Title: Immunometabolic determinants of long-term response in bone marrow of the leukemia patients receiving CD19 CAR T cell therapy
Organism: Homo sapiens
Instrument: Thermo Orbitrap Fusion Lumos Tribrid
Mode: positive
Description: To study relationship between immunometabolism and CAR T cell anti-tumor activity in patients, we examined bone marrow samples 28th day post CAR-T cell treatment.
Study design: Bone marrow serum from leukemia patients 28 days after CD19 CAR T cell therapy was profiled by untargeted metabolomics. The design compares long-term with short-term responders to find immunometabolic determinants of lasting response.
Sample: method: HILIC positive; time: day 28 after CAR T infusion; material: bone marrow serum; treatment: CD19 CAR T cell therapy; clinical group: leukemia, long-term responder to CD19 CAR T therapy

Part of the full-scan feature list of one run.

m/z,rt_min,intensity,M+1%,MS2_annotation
393.2861,0.94,4.9e7,23,
178.2872,0.94,6.8e6,-,
213.0477,0.95,2.5e6,-,
351.0764,0.95,2.1e6,-,
438.1195,0.96,2.8e9,25,C22H18F2N5OS+
224.0631,0.96,1.5e8,10,C10H8F2N3O+
369.0866,0.96,9.6e7,19,
215.0637,0.96,4.9e7,15,C12H11N2S+
422.1426,0.96,3.8e7,30,
127.0354,0.96,1.2e7,-,
513.1763,0.96,8.7e6,-,
109.5291,0.96,7.1e6,-,
109.5315,0.96,4.0e6,-,
426.3426,0.96,3.4e6,-,
484.3844,0.96,3.4e6,-,
420.1088,0.96,3.1e6,-,
479.1457,0.96,3.1e6,-,
359.3156,0.97,2.2e7,21,MG 18:0; C21H42O4 [M+H]+
341.3049,0.97,2.0e7,22,C21H41O3+
376.3419,0.97,1.4e7,26,
357.3000,0.97,7.4e6,-,
470.3686,0.97,6.0e6,-,
265.2526,0.97,4.8e6,-,
528.4106,0.97,4.5e6,-,
286.1439,0.98,6.6e7,19,Piperine; C17H19NO3 [M+H]+
313.2739,0.98,2.3e7,-,C19H37O3+
412.3272,0.98,5.3e6,-,
572.4365,0.98,3.8e6,-,
466.4251,0.98,2.8e6,-,
355.2843,0.99,5.4e7,23,C21H39O4+
390.3214,0.99,1.5e7,24,
373.2948,0.99,1.2e7,-,C21H41O5+
472.1247,0.99,9.6e6,-,C22H20F2N5O3S+
514.3947,0.99,5.5e6,33,
408.1631,0.99,3.8e6,27,
674.5042,0.99,2.5e6,-,
585.2698,1.00,5.9e7,33,
456.3530,1.00,7.8e6,-,
499.3717,1.00,5.8e6,-,
398.3114,1.00,5.6e6,20,
558.4206,1.00,5.5e6,-,
616.4627,1.00,3.8e6,-,
353.2682,1.00,3.4e6,-,
315.1342,1.00,3.1e6,22,
528.3924,1.00,2.9e6,-,
477.3581,1.00,2.8e6,-,
579.4263,1.00,2.2e6,70,
423.3834,1.00,2.0e6,-,
400.0774,1.01,1.3e8,18,
299.1392,1.01,1.1e8,17,C17H19N2O3+
415.2117,1.01,8.5e7,24,
279.1052,1.01,3.7e7,13,
283.1078,1.01,3.6e7,15,C16H15N2O3+
432.2382,1.01,3.1e7,28,
584.2629,1.01,2.5e7,-,
119.0855,1.01,1.4e7,-,
581.2395,1.01,1.2e7,38,
521.3847,1.01,8.4e6,58,
470.3503,1.01,7.2e6,50,
500.3790,1.01,6.5e6,-,
199.1692,1.01,6.3e6,-,
282.0573,1.01,6.1e6,-,
550.4056,1.01,5.2e6,51,
181.1587,1.01,5.1e6,-,
602.4469,1.01,4.1e6,24,
295.1080,1.01,3.9e6,-,
135.0804,1.01,3.5e6,-,
441.3295,1.01,3.5e6,-,
561.4869,1.01,3.3e6,-,
327.2531,1.01,3.2e6,-,
163.1481,1.01,2.7e6,-,
601.4394,1.01,2.5e6,-,
241.0973,1.01,2.4e6,-,
762.5558,1.01,2.1e6,-,
454.1144,1.02,1.8e7,27,
492.3637,1.02,1.1e7,56,
543.3979,1.02,1.0e7,-,
442.3372,1.02,6.7e6,-,
594.4320,1.02,6.6e6,-,
544.4045,1.02,5.8e6,-,
249.1599,1.02,5.4e6,-,
91.0542,1.02,5.4e6,-,
572.4184,1.02,5.4e6,-,
95.0854,1.02,4.6e6,-,
592.4935,1.02,3.0e6,-,
704.5150,1.02,2.5e6,-,
623.9540,1.02,2.5e6,-,
523.4351,1.02,2.4e6,37,
533.4563,1.02,2.2e6,-,
107.0855,1.02,2.1e6,-,
594.5088,1.02,2.0e6,-,
240.1807,1.03,8.1e7,-,
281.2476,1.03,4.7e7,21,
299.2583,1.03,3.8e7,19,C18H35O3+
263.2371,1.03,2.0e7,21,C18H31O+
514.3768,1.03,1.3e7,59,
565.4109,1.03,1.2e7,-,
485.3559,1.03,1.2e7,46,
463.3428,1.03,1.1e7,42,
253.2527,1.03,1.1e7,-,
